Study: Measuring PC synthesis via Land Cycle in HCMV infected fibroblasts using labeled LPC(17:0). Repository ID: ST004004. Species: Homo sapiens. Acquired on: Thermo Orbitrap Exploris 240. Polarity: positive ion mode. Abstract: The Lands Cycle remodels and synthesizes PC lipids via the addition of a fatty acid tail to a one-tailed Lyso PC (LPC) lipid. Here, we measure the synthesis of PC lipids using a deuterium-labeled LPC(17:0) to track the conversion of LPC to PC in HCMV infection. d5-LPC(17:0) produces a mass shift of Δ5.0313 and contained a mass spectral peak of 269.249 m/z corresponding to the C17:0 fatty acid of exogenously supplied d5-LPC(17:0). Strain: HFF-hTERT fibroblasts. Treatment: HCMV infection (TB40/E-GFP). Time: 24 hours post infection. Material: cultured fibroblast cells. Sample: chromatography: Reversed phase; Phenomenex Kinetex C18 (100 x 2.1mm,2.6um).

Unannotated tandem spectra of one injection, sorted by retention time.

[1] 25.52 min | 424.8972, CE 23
mz,intensity
161.2049,91
196.9481,100
243.1137,82

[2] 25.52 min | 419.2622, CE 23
mz,intensity
58.9915,76
77.9072,90
88.9782,76
98.9744,100

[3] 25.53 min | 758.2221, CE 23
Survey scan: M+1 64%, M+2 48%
mz,intensity
80.9482,5
88.0379,5
138.0937,5
149.0452,7
167.0557,7
207.9264,5
221.0852,12
225.0429,11
239.0953,16
267.9025,5
281.0507,35
299.0616,100
341.0191,11
355.0695,53
359.0286,44
415.0363,45
423.2930,5
429.0881,70
503.1074,63
758.2251,10

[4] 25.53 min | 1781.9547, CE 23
mz,intensity
238.3904,78
246.2629,79
668.8822,85
1054.8867,100

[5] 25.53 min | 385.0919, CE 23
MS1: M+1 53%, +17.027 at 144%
mz,intensity
50.3262,11
53.8064,12
71.2781,11
75.8231,11
78.2793,11
109.9820,12
120.3709,13
152.1727,12
157.7938,10
180.4026,11
385.0921,100

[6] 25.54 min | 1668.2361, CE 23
mz,intensity
231.2661,70
291.6356,66
296.9578,77
364.1603,80
410.5340,73
631.6696,81
727.5553,72
983.0228,100

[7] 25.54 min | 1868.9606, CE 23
mz,intensity
232.8740,100
251.5493,78
254.4729,89
777.3033,93
1749.4368,100

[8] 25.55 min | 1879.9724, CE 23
mz,intensity
291.2698,81
874.4007,84
1644.3650,93
1653.8824,100

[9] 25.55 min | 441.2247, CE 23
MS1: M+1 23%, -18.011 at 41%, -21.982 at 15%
mz,intensity
150.1255,5
168.9884,4
432.1451,4
441.2244,100

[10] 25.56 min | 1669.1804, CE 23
mz,intensity
151.0486,97
235.3570,76
303.4137,83
331.2644,76
357.3657,75
498.7062,85
624.8174,95
1636.3237,100

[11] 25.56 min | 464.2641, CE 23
mz,intensity
51.1908,79
57.5651,89
62.0386,90
80.6912,74
88.9729,78
103.2140,100
104.6615,75
118.7543,89

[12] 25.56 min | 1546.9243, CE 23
mz,intensity
199.6097,85
340.1403,88
343.0717,93
347.0523,100
430.0712,87
552.9729,88

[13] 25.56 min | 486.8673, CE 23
mz,intensity
64.8916,75
153.1908,76
368.3691,76
466.8874,100

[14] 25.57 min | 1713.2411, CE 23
mz,intensity
150.3904,95
193.6397,80
216.9301,79
235.7741,82
259.8063,90
474.5659,86
872.0183,85
960.8297,100

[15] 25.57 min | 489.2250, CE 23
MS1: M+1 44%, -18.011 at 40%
mz,intensity
229.9487,6
311.7592,8
392.1773,6
489.2248,100

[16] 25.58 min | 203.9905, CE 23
mz,intensity
144.8309,12
170.0862,13
203.9903,100

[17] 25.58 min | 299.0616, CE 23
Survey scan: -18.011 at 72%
mz,intensity
54.9831,60
55.0572,54
202.0656,100
248.8481,56
299.0618,96

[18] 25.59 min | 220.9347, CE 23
mz,intensity
62.0576,16
85.9855,17
90.9766,100
103.1072,19
116.9866,18
202.1515,17

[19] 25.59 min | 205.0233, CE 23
mz,intensity
88.9781,10
150.0831,8
190.8621,8
203.0859,44
205.0231,100

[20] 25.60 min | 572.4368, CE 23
mz,intensity
105.8774,89
141.8913,86
274.2233,89
317.7390,98
531.1922,100
551.8264,90

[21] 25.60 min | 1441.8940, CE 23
mz,intensity
155.9619,78
168.9305,89
176.8949,89
232.2106,85
236.1683,81
490.0245,95
600.5320,85
767.7936,85
843.0091,92
1095.2173,96
1155.5288,79
1209.7142,82
1226.5264,100

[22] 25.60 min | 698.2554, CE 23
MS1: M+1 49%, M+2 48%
mz,intensity
221.0842,27
239.0948,100
273.1948,31
295.1039,38
369.1223,60
523.2769,30

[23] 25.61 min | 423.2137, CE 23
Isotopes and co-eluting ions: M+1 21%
mz,intensity
137.1678,9
181.1846,8
196.9764,8
197.1895,9
201.1999,9
213.7933,9
304.9690,9
423.2135,100

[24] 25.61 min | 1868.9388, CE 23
mz,intensity
168.8294,53
181.9409,44
197.2453,44
202.0658,73
202.0887,100
212.1708,47
300.3783,46
762.0046,59
877.6190,54
970.4962,52

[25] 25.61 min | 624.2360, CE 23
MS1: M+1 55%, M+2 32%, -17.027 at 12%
mz,intensity
90.9311,87
119.0062,83
227.9849,88
247.7426,99
295.1026,100
299.6950,76

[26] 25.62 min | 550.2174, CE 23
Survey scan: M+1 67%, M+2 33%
mz,intensity
88.9749,98
105.0980,93
232.2012,100
278.8277,98
306.8113,98

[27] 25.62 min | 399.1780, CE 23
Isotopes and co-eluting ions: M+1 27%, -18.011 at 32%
mz,intensity
52.3468,3
76.7418,2
84.2272,2
97.7056,2
101.0449,2
109.6063,3
116.5358,3
125.6721,2
159.7129,3
241.3351,3
243.7819,3
399.1776,100

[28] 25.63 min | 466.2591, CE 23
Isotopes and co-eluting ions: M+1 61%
mz,intensity
55.9333,49
114.8974,53
202.0657,100
202.9299,63
382.7313,64
463.3682,64

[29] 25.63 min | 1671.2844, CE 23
mz,intensity
171.7226,78
326.9553,86
336.8442,82
382.3944,97
433.8950,100
694.1284,90
1027.9229,92

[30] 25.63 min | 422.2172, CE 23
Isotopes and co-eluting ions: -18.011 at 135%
mz,intensity
59.9846,97
94.8876,80
104.0128,87
188.0221,100

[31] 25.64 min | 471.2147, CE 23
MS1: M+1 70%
mz,intensity
80.9084,16
91.0967,17
112.1056,16
125.8457,19
194.0740,16
195.1756,15
471.2138,100

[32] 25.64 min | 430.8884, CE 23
mz,intensity
124.8552,61
127.0459,58
174.1941,62
196.1097,66
229.0485,59
233.0549,70
360.0294,85
361.0266,100
417.4419,66

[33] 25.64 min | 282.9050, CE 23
mz,intensity
57.4517,89
74.3898,86
75.4740,81
102.0742,86
123.5832,93
132.6544,100
153.6250,85
198.1298,80

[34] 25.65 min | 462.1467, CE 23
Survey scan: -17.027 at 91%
mz,intensity
77.0921,86
129.9756,100
154.1149,92
167.8042,79
212.1513,77
242.2098,85
259.2940,87

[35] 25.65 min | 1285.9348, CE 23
mz,intensity
202.0887,100
472.0063,51
502.0369,66
720.6712,66
920.8087,62
928.8345,60

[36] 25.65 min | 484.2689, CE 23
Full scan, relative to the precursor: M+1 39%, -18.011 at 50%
mz,intensity
66.1146,30
80.1982,30
101.3398,31
142.1329,29
202.0656,51
484.2751,100

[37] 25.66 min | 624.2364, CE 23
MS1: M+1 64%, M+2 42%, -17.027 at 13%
mz,intensity
77.0226,94
81.9805,99
91.9051,100
122.0409,99
180.0986,85
223.9698,95
227.0351,84
268.8586,85
340.1320,99
421.7096,95

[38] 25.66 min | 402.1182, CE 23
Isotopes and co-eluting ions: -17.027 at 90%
mz,intensity
51.0032,81
70.0844,79
77.9395,66
128.1198,75
129.8632,87
204.0280,100

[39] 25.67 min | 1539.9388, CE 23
mz,intensity
168.0843,93
228.1374,97
451.2153,87
492.1273,91
495.4651,98
1102.8086,100

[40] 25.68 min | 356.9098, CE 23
mz,intensity
115.8509,66
255.0312,69
265.9683,74
287.0058,100
342.3666,76

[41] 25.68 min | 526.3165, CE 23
mz,intensity
160.1666,67
183.1563,72
348.8017,100
350.0949,75

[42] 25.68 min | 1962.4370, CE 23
mz,intensity
171.2369,78
244.8320,82
337.1892,77
569.4399,84
584.6594,76
587.8944,79
692.3104,79
897.7866,77
1450.5043,100
1740.9578,82

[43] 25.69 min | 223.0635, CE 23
mz,intensity
52.9553,12
118.0906,14
129.9804,14
184.1640,14
188.7753,13
223.0636,100

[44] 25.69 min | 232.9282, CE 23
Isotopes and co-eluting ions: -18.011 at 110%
mz,intensity
88.9785,100
103.9302,97
199.9130,76

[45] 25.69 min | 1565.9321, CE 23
mz,intensity
232.8605,69
343.0323,64
673.0876,73
711.7831,69
920.8282,100
1116.6292,89

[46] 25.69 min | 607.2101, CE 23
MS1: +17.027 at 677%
mz,intensity
68.6516,82
74.3869,85
81.8530,95
144.7158,100
162.4670,89
196.2810,84
205.5992,97
237.2403,92
242.6568,80
244.5531,77
268.3070,84
281.2329,77

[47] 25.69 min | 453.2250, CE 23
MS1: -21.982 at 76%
mz,intensity
50.0319,25
59.9788,26
79.9137,28
88.9781,37
100.0080,24
246.7253,26
299.0173,28
453.2234,100

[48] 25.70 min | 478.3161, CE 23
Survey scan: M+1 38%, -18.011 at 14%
mz,intensity
52.4040,79
74.0807,83
88.6545,78
89.4285,78
95.2529,100
109.2359,79
127.3139,80
133.1010,80
156.3145,88
169.4476,87
344.9635,85
445.6231,83

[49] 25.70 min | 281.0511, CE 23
mz,intensity
77.9759,62
106.0771,69
120.0553,75
141.8396,63
281.0511,100

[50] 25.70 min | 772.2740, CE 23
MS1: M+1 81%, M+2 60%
mz,intensity
123.6624,100
137.6460,97
149.5845,81
156.7542,90
179.6264,86
320.1056,93
392.8596,86
547.4819,92

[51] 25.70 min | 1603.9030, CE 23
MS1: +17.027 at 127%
mz,intensity
162.5230,73
172.1230,73
235.1810,80
248.7590,86
278.5699,74
477.5462,89
729.6575,80
908.0790,86
1286.7450,86
1296.5717,98
1392.6243,100
